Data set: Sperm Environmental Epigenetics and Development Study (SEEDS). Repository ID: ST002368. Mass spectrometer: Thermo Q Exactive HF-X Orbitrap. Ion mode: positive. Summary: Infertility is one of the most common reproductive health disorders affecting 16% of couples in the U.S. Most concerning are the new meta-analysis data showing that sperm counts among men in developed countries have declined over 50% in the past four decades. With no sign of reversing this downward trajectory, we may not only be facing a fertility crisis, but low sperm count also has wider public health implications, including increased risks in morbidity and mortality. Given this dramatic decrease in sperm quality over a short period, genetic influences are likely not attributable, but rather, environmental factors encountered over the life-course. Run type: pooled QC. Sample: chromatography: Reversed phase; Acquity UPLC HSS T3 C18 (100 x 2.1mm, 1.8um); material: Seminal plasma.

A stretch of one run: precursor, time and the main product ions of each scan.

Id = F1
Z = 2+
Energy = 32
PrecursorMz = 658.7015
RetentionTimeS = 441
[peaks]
101.070;104
110.072;999
111.076;70
120.081;92
129.102;332
136.076;268
156.076;118
186.123;106
201.124;174
219.115;71
644.291;105
644.496;78
652.003;84
652.333;168
652.654;127
653.003;76
790.434;111
833.121;68

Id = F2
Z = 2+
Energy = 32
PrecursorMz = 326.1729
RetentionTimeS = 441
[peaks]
81.657;96
91.790;116
93.071;126
110.071;533
127.806;112
128.880;105
136.076;265
156.077;999
300.593;113
301.135;229
302.817;137
308.161;180
317.176;127
319.140;544
431.525;106

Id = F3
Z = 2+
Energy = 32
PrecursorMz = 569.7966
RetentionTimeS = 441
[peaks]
84.044;999
86.096;600
101.071;465
102.055;302
110.071;557
129.102;231
130.050;259
136.075;882
147.077;261
148.059;219
235.147;194
258.108;256
259.091;282
367.210;315
480.294;374
560.289;384
792.436;401
863.475;229

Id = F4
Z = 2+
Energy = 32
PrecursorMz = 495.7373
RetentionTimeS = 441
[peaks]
70.065;232
72.081;346
84.044;248
84.081;422
86.097;999
87.055;143
110.072;828
120.080;291
129.102;469
136.076;417
201.124;188
382.664;162
419.849;160
439.200;280
463.882;164
477.294;354
481.890;189
495.740;949

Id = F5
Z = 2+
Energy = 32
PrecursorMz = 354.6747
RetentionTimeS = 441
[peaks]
84.045;468
86.096;335
101.071;199
110.072;856
112.112;399
114.056;224
129.065;83
156.077;999
167.118;91
186.090;133
209.131;228
223.157;168
227.140;760
251.151;231
288.194;155
302.776;158
337.162;97
454.237;236

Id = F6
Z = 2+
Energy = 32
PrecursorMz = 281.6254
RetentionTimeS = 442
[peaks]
73.048;43
110.071;40
156.078;56
180.891;34
208.884;41
237.116;43
238.951;54
248.970;37
253.882;106
265.020;91
266.997;71
272.608;122
299.062;999
300.061;299

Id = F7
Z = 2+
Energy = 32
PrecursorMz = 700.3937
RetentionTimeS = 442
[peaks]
101.071;765
110.071;399
129.102;975
130.051;280
147.077;562
185.165;999
213.158;512
226.118;499
231.098;330
243.143;469
275.171;469
341.221;307
389.212;639
488.286;634
585.312;359
587.347;330
700.385;507
1059.570;438

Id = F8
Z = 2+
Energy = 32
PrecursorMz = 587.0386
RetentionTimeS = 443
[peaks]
84.045;509
84.081;341
86.097;999
101.072;204
110.072;799
120.081;443
129.102;392
132.103;114
136.076;300
156.077;187
201.123;245
227.139;150
233.164;110
243.137;101
329.647;117
587.032;284
630.329;134
681.034;123

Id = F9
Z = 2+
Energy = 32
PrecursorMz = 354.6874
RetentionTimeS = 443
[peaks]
65.560;309
105.516;331
109.730;310
110.071;999
112.111;457
156.077;912
161.091;365
195.428;337
227.140;687

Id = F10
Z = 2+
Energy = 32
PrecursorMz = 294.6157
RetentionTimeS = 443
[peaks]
84.960;217
114.092;276
190.875;398
208.884;441
218.867;307
230.890;365
236.879;630
248.594;334
248.903;999
250.895;626
254.887;274
259.141;229
261.900;284
262.891;441
266.910;330
268.904;477
271.172;241
279.923;316

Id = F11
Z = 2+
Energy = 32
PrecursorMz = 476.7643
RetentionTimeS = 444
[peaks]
72.081;137
84.044;193
84.081;257
86.096;999
101.070;135
102.075;129
110.071;588
129.103;142
245.185;151
251.153;180
281.637;142
354.677;154
360.253;254
378.264;423
396.276;437
440.216;191
458.229;530
708.334;223

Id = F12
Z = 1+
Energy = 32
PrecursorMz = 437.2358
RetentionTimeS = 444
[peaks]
436.952;7
437.236;999
437.460;7
437.516;8

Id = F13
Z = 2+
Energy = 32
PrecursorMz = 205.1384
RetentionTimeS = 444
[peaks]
84.081;112
118.076;235
127.956;200
133.081;209
139.081;428
145.967;366
149.024;120
159.946;160
163.979;128
172.986;231
177.957;443
187.001;104
187.128;125
190.996;999
191.972;478
196.134;274
196.635;93
205.135;138

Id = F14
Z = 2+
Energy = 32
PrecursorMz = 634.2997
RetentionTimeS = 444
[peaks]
101.071;70
110.072;879
113.071;88
120.081;132
129.102;160
136.075;147
212.140;373
240.134;231
243.109;70
559.782;58
603.293;85
603.798;67
612.304;999
612.805;517
756.368;85
885.402;130
984.475;161
985.462;59

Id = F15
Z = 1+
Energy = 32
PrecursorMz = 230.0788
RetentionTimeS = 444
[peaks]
84.960;117
116.070;82
170.920;78
186.106;90
230.078;999

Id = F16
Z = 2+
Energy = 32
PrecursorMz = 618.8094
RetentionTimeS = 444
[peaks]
86.096;536
110.071;310
120.081;120
129.102;450
136.075;247
181.063;112
198.124;98
217.082;433
226.120;139
244.134;229
245.077;999
358.161;671
389.206;99
407.192;113
471.245;236
504.243;219
667.306;426
766.375;267

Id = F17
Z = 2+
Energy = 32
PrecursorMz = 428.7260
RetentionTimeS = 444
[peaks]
84.045;999
84.055;171
89.060;588
93.071;169
102.055;277
103.039;954
107.048;191
110.071;367
130.050;612
133.086;532
136.076;513
177.113;279
184.075;327
268.192;455
396.273;824
511.289;266
529.305;231
656.354;177

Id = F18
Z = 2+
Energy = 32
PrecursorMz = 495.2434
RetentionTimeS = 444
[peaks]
70.065;999
72.081;146
84.044;106
86.097;206
87.056;120
110.071;212
120.081;307
166.086;236
307.636;105
347.651;90
356.166;98
398.705;632
399.209;206
437.234;139
500.223;130
597.241;113
614.268;588
615.267;120

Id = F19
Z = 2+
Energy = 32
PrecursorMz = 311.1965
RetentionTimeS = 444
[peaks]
64.357;237
86.097;721
110.072;475
119.967;249
146.975;354
156.078;633
176.984;340
208.886;439
218.868;372
220.886;315
224.994;290
225.043;513
252.889;317
264.871;324
284.879;317
296.917;999

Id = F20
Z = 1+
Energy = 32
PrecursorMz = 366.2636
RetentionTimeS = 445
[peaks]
85.978;107
102.063;122
110.072;138
138.055;358
168.064;220
348.182;160
366.261;999

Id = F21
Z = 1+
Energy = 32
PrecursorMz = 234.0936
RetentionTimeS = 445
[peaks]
72.936;317
145.050;999
165.832;335
183.078;392
188.194;286
202.049;480
234.092;428

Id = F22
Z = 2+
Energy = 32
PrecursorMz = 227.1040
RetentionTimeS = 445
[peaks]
84.081;24
84.960;46
127.124;18
159.013;29
161.065;46
168.924;18
183.078;69
185.930;17
195.121;44
203.939;33
205.091;162
205.592;17
212.945;52
227.104;999
228.996;36
230.957;28
233.069;42
277.097;23

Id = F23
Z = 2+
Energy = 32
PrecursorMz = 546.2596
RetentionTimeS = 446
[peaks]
86.096;68
110.071;67
120.081;999
249.124;115
267.133;278
356.654;97
390.687;70
399.199;325
399.701;85
413.194;106
501.207;132
537.255;135
587.250;81
615.248;447
616.250;78
797.388;138
825.387;363
826.383;110

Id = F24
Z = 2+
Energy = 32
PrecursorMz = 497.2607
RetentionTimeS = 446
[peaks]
84.081;162
86.096;35
112.112;33
140.071;120
147.114;31
155.117;41
181.097;53
435.322;57
461.301;80
462.285;117
479.312;999

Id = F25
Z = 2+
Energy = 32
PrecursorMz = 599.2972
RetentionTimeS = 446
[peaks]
84.044;490
84.081;502
86.097;856
101.071;209
110.071;638
120.081;216
129.102;862
136.076;247
187.146;169
239.066;177
240.136;227
262.138;173
555.329;394
581.291;241
590.297;999
590.787;592
599.299;697
688.681;171

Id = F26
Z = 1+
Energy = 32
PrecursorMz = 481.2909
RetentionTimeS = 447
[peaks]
69.070;39
120.081;62
125.096;29
130.050;41
159.117;32
169.101;54
187.112;70
201.124;49
205.122;40
236.164;40
299.200;33
317.211;38
320.222;53
334.239;30
352.248;79
365.243;41
436.294;36
481.295;999

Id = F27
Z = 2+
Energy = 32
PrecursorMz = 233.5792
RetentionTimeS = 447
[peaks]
86.097;315
120.519;170
125.000;191
129.525;751
138.530;151
173.049;297
184.074;877
196.560;141
201.047;459
205.565;354
209.049;255
219.025;280
224.574;698
227.059;860
233.579;488
240.100;999
241.068;135
245.070;485

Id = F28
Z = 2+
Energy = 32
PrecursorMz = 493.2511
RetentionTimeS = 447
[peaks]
70.065;112
72.081;930
88.039;156
113.071;316
114.055;146
152.071;145
187.108;160
195.113;165
212.140;999
239.150;164
240.134;476
251.139;141
463.216;127
532.274;702
533.276;128
647.301;389
746.369;584
747.371;179

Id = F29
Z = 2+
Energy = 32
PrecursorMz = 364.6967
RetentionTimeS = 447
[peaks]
110.071;730
136.076;999
149.129;140
159.115;196
165.054;143
167.093;202
178.064;151
182.080;220
195.087;452
295.174;197
336.930;383
337.677;151
346.691;197
347.184;583
376.162;248
444.291;169
454.272;202
635.330;154

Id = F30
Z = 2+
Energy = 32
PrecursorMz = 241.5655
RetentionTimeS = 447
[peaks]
86.096;113
97.101;180
125.000;79
125.096;89
137.510;77
156.518;95
183.912;999
184.074;505
190.549;112
201.923;311
227.018;141
227.938;343
229.002;145
229.917;111
232.561;449
241.564;125
256.002;476
261.040;142

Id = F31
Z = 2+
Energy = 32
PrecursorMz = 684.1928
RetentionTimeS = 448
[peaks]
101.070;204
110.072;999
120.080;162
129.103;462
130.049;165
136.075;350
147.076;148
195.086;90
201.120;124
223.107;126
264.542;86
420.206;85
562.286;130
635.118;103
807.359;130
1345.390;660
1346.354;389

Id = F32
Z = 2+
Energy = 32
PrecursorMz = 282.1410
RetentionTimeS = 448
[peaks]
66.189;119
70.065;168
105.264;114
235.869;183
243.117;165
253.882;357
264.130;164
273.136;399
277.228;107
284.032;163
285.011;190
300.063;999
301.063;132
302.776;119

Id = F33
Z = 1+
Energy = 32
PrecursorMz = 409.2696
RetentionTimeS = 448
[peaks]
84.081;817
162.091;503
163.075;462
164.116;343
264.161;942
309.183;999
364.250;848

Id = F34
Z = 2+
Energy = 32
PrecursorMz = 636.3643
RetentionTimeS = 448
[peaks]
101.071;634
102.055;269
110.072;446
129.102;545
130.050;266
136.075;268
147.077;243
185.165;999
213.160;507
231.097;308
259.093;191
261.156;453
360.226;359
521.283;331
530.291;250
636.356;384
931.512;329
1059.564;204

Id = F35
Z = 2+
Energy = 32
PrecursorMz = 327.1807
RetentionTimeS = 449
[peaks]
98.985;51
107.049;135
110.072;135
119.050;190
123.044;309
147.044;200
160.089;49
165.055;275
222.159;74
272.172;49
281.176;360
281.676;107
295.176;59
304.178;906
304.680;328
327.182;999
334.237;245
443.302;70

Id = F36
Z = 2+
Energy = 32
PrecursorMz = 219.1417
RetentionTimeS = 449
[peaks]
84.960;67
132.079;191
147.084;85
153.084;283
159.084;60
160.091;60
161.011;60
173.049;119
175.000;103
187.001;261
190.995;123
191.059;88
201.046;134
201.131;151
205.012;999
206.980;65
210.136;215
219.141;86

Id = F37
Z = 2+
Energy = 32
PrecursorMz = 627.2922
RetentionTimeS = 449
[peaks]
101.071;179
102.054;135
110.072;999
112.112;285
120.081;503
129.102;428
211.181;311
212.141;278
240.135;165
605.298;873
605.794;457
608.354;154
609.385;615
624.328;148
751.040;203
756.369;135
756.715;129
970.459;138

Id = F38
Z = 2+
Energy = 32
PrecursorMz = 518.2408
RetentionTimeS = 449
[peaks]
74.060;248
86.096;239
105.066;427
159.092;260
171.076;267
188.071;763
200.054;280
203.066;531
205.097;523
304.109;272
457.204;235
474.283;249
509.235;378
518.239;668
603.324;682
732.369;999
733.371;340
833.416;346

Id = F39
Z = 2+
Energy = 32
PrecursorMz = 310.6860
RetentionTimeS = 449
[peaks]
86.096;999
110.071;621
156.077;979
218.868;101
251.149;118
269.161;408
270.167;101
279.186;101
284.881;116
288.194;214
292.178;350
292.679;161
296.917;222
297.185;190
301.187;109
315.196;229
470.266;278
488.277;128

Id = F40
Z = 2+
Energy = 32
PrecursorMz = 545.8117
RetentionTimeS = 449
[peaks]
86.096;76
87.055;84
120.081;999
249.124;115
267.134;317
356.655;83
390.685;88
399.199;534
399.700;165
413.197;122
472.733;86
486.732;75
501.208;86
598.226;84
615.250;248
797.389;82
825.387;294
826.385;95

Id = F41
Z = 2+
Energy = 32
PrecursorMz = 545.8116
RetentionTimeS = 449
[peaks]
86.096;76
87.055;93
120.081;999
249.124;112
267.134;293
348.141;81
356.654;84
386.177;67
390.685;101
399.199;576
413.197;131
472.733;101
486.731;76
501.207;73
537.257;87
615.250;236
797.390;85
825.386;298

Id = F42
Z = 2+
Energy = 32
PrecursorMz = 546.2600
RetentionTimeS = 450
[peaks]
86.097;90
87.055;97
120.081;999
249.124;113
267.134;330
356.655;89
390.685;93
399.199;576
399.699;153
413.197;135
472.733;99
486.733;95
501.212;85
537.257;82
615.252;266
797.389;90
825.389;341
826.384;95

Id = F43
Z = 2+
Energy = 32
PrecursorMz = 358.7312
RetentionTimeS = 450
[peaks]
74.060;176
84.045;83
84.081;100
86.096;391
101.071;124
129.102;145
130.086;137
142.123;67
143.118;50
147.113;232
187.144;999
188.147;74
197.128;50
215.139;313
243.133;145
260.197;162
484.314;71
502.324;270

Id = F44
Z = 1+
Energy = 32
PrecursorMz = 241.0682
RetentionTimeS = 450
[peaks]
159.065;291
181.047;999
181.082;44
183.912;170
201.919;50
211.025;33
223.156;59
227.020;138
227.933;69
229.000;131

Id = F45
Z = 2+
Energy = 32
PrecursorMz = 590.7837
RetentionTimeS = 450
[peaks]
86.096;116
110.071;342
113.071;151
129.102;74
156.077;353
195.115;77
201.123;69
212.140;496
240.135;306
241.130;68
547.269;69
568.789;999
569.289;494
590.787;108
669.331;105
798.375;229
897.443;310
898.451;105

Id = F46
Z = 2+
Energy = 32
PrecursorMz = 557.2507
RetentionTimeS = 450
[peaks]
84.044;40
84.081;63
86.097;70
110.072;97
120.081;72
129.103;41
197.093;33
214.119;38
252.059;36
442.716;138
443.216;53
506.726;45
538.351;176
539.359;95
548.248;40
548.743;121
549.237;44
557.250;999

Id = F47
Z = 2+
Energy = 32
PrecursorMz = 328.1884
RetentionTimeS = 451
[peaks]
86.096;54
107.049;103
110.071;120
119.049;147
123.044;274
147.044;127
165.055;189
222.157;70
273.177;55
282.183;473
282.683;183
304.681;57
305.186;849
305.689;301
328.189;999
336.254;230
445.313;50
491.318;57

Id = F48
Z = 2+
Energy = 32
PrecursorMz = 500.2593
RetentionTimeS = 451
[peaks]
70.065;128
72.081;949
88.039;161
113.071;330
114.055;144
152.071;120
195.113;165
201.123;176
212.140;999
229.118;137
240.134;523
251.139;116
532.273;334
661.316;443
662.316;119
760.384;751
761.386;229
869.435;117

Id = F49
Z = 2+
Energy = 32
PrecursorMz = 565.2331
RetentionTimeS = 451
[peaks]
83.060;89
84.044;282
84.081;237
86.097;404
110.072;999
120.081;261
129.103;172
136.076;178
156.077;196
201.124;123
213.097;105
411.165;145
450.697;111
534.214;106
543.211;88
547.323;473
556.235;299
556.727;255

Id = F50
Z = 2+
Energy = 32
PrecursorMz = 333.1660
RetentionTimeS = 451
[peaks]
86.096;338
88.040;170
110.072;548
141.066;71
141.102;92
156.077;931
156.102;86
171.117;72
183.115;144
201.123;999
201.163;69
280.646;122
297.186;107
315.195;220
316.147;80
336.938;64
437.215;596
438.223;104

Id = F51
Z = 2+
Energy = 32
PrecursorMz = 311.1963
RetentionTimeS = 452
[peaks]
69.070;116
110.071;276
156.077;93
247.183;60
256.186;421
256.687;140
265.191;324
265.695;69
279.188;340
279.687;164
287.672;101
288.194;894
288.697;219
296.920;60
302.191;200
302.696;50
311.201;999
334.241;57

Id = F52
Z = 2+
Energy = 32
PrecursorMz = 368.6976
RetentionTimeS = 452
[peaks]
81.070;50
95.085;56
115.075;62
145.102;57
157.102;60
169.102;60
171.115;67
187.113;60
205.123;70
219.138;93
261.162;77
279.170;56
289.181;53
297.184;159
315.193;176
333.209;312
350.202;999
351.206;133

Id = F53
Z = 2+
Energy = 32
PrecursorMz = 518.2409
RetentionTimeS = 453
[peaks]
72.081;380
84.045;558
84.081;368
86.096;999
101.072;185
110.072;973
120.081;795
129.102;463
136.077;363
159.091;106
188.069;170
195.087;160
203.067;173
403.228;153
500.233;108
515.434;127
603.325;250
732.373;158

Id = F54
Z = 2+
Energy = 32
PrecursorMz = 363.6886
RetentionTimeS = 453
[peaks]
110.071;727
122.072;187
131.086;142
133.062;147
136.076;736
165.056;199
167.094;386
178.062;398
182.082;237
195.087;999
279.177;131
297.186;267
336.672;459
337.176;130
341.122;161
345.679;335
346.178;117
376.161;657

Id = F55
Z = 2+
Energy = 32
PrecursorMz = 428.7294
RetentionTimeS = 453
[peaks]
72.081;999
88.039;155
104.107;346
113.070;278
152.071;140
184.075;545
212.140;769
239.151;136
240.135;256
251.139;131
274.185;332
287.134;130
365.161;129
398.694;263
403.230;892
404.226;134
518.259;337
617.328;450

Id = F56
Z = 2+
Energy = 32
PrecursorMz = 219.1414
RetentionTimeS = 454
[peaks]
71.085;72
114.103;104
126.079;112
132.079;676
147.084;394
148.111;87
153.084;999
153.586;148
159.085;212
160.092;134
173.099;99
187.001;162
201.131;574
201.632;94
205.012;488
210.136;741
210.637;178
219.140;374

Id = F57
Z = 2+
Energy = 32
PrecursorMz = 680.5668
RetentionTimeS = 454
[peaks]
101.071;381
110.071;750
129.102;228
132.102;290
136.076;308
245.186;146
247.108;301
591.811;132
783.064;398
783.401;410
783.735;197
788.740;214
789.075;254
825.748;862
826.087;999
826.425;530
863.441;133
863.781;187

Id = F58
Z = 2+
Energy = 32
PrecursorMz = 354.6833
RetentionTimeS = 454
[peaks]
86.097;234
110.072;999
112.112;293
114.055;142
136.076;497
156.077;970
165.055;140
167.092;260
178.061;255
182.081;114
195.087;748
209.129;184
227.139;646
297.188;206
319.135;131
336.674;216
337.170;181
376.161;392

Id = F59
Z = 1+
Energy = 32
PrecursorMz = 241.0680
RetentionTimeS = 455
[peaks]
84.080;168
159.067;371
181.048;653
183.914;762
189.046;152
201.924;402
211.029;223
223.161;530
227.020;999
227.940;235
229.001;980

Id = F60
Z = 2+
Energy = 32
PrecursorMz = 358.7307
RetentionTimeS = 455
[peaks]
51.194;267
53.051;317
59.049;321
74.060;303
79.239;289
81.583;271
107.982;309
110.071;551
173.097;294
187.145;999
215.142;287
216.197;314
